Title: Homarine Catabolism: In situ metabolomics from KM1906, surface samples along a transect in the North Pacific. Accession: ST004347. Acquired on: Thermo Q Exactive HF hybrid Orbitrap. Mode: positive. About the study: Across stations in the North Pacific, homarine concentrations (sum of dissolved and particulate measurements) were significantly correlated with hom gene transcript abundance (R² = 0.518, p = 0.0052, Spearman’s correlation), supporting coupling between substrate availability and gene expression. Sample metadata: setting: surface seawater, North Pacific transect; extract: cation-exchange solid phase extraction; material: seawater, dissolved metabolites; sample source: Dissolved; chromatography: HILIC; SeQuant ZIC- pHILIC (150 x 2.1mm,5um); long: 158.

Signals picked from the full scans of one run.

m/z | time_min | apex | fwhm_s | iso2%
188.942 | 21.00 | 1.7e4 | 18 | -
220.920 | 21.00 | 1.6e4 | 7 | -
211.170 | 21.00 | 1.6e4 | 11 | -
156.077 | 21.03 | 1.5e4 | 19 | -
334.090 | 21.05 | 1.9e4 | 53 | -
124.044 | 21.05 | 1.5e4 | 7 | -
102.055 | 21.05 | 1.5e4 | 37 | -
211.097 | 21.07 | 1.9e4 | 99 | -
354.994 | 21.07 | 1.7e4 | 51 | -
404.859 | 21.08 | 1.8e4 | 83 | -
171.102 | 21.10 | 1.8e4 | 10 | -
232.114 | 21.11 | 1.8e4 | 15 | -
198.950 | 21.11 | 1.7e4 | 23 | -
479.863 | 21.13 | 2.4e4 | 57 | -
171.960 | 21.13 | 2.0e4 | 54 | -
139.112 | 21.13 | 1.7e4 | 12 | -
109.076 | 21.16 | 1.7e4 | 56 | -
124.042 | 21.19 | 2.9e4 | 17 | -
222.966 | 21.19 | 2.0e4 | 18 | -
414.837 | 21.19 | 1.8e4 | 10 | -
239.932 | 21.19 | 1.6e4 | 54 | -
259.916 | 21.21 | 2.2e4 | 30 | -
212.165 | 21.21 | 2.0e4 | 63 | -
72.045 | 21.21 | 1.6e4 | 32 | -
61.049 | 21.21 | 1.5e4 | 41 | -
336.860 | 21.22 | 2.0e4 | 19 | -
112.087 | 21.22 | 1.8e4 | 83 | -
124.044 | 21.24 | 1.9e4 | 7 | -
128.082 | 21.25 | 1.7e4 | 27 | -
117.066 | 21.25 | 1.6e4 | 30 | -
197.009 | 21.27 | 1.7e4 | 20 | -
210.197 | 21.27 | 1.7e4 | 32 | -
172.116 | 21.27 | 1.6e4 | 20 | -
255.116 | 21.30 | 1.6e4 | 11 | -
141.051 | 21.31 | 6.1e4 | 19 | -
181.939 | 21.31 | 3.5e4 | 19 | -
124.051 | 21.31 | 3.3e4 | 45 | -
165.068 | 21.31 | 1.8e4 | 5 | -
178.123 | 21.31 | 1.7e4 | 22 | -
230.140 | 21.31 | 1.6e4 | 38 | -
124.041 | 21.34 | 2.4e4 | 12 | -
202.144 | 21.34 | 2.0e4 | 23 | -
166.050 | 21.34 | 1.9e4 | 24 | -
172.133 | 21.34 | 1.5e4 | 6 | -
98.061 | 21.36 | 2.0e4 | 77 | -
77.039 | 21.38 | 5.8e4 | 17 | -
170.118 | 21.38 | 1.7e4 | 10 | -
193.002 | 21.38 | 1.6e4 | 22 | -
414.837 | 21.38 | 1.5e4 | 6 | -
82.014 | 21.39 | 1.7e4 | 43 | -
280.984 | 21.41 | 1.6e4 | 33 | -
139.112 | 21.42 | 1.8e4 | 8 | -
158.118 | 21.42 | 1.5e4 | 18 | -
124.041 | 21.44 | 3.0e4 | 6 | -
506.852 | 21.44 | 2.3e4 | 35 | -
298.902 | 21.44 | 1.9e4 | 19 | -
492.324 | 21.44 | 1.9e4 | 74 | -
125.091 | 21.44 | 1.8e4 | 102 | -
298.910 | 21.45 | 1.8e4 | 8 | -
111.081 | 21.45 | 1.7e4 | 12 | -
336.859 | 21.45 | 1.6e4 | 10 | -
399.028 | 21.47 | 1.7e4 | 7 | -
340.268 | 21.48 | 1.8e4 | 45 | -
179.011 | 21.48 | 1.6e4 | 23 | -
173.081 | 21.48 | 1.5e4 | 25 | -
289.249 | 21.50 | 1.5e4 | 20 | -
124.041 | 21.51 | 3.1e4 | 7 | -
335.978 | 21.51 | 2.0e4 | 25 | -
227.256 | 21.53 | 1.9e4 | 31 | -
424.865 | 21.53 | 1.6e4 | 19 | -
124.004 | 21.53 | 1.5e4 | 13 | -
108.081 | 21.56 | 1.8e4 | 43 | -
264.890 | 21.56 | 1.6e4 | 11 | -
251.985 | 21.56 | 1.5e4 | 6 | -
239.932 | 21.58 | 1.5e4 | 21 | -
355.368 | 21.62 | 1.9e4 | 42 | -
193.002 | 21.62 | 1.6e4 | 6 | -
119.062 | 21.62 | 1.5e4 | 8 | -
158.118 | 21.62 | 1.5e4 | 10 | -
230.175 | 21.65 | 2.4e4 | 43 | -
233.968 | 21.67 | 2.2e4 | 36 | -
313.996 | 21.67 | 1.5e4 | 4 | -
97.051 | 21.69 | 3.0e4 | 8 | -
106.066 | 21.69 | 2.4e4 | 12 | -
122.097 | 21.69 | 2.0e4 | 52 | -
104.107 | 21.69 | 1.9e4 | 47 | -
237.075 | 21.69 | 1.9e4 | 19 | -
252.916 | 21.69 | 1.7e4 | 16 | -
195.138 | 21.69 | 1.6e4 | 12 | -
170.118 | 21.69 | 1.6e4 | 17 | -
109.065 | 21.69 | 1.5e4 | 18 | -
95.061 | 21.70 | 8.7e4 | 9 | -
69.045 | 21.70 | 4.6e4 | 13 | -
137.057 | 21.70 | 4.4e4 | 12 | -
258.054 | 21.70 | 1.8e4 | 10 | -
127.062 | 21.70 | 1.6e4 | 6 | -
298.910 | 21.70 | 1.6e4 | 6 | -
120.081 | 21.70 | 1.5e4 | 11 | -
266.915 | 21.72 | 1.9e4 | 43 | -
82.066 | 21.72 | 1.6e4 | 10 | -
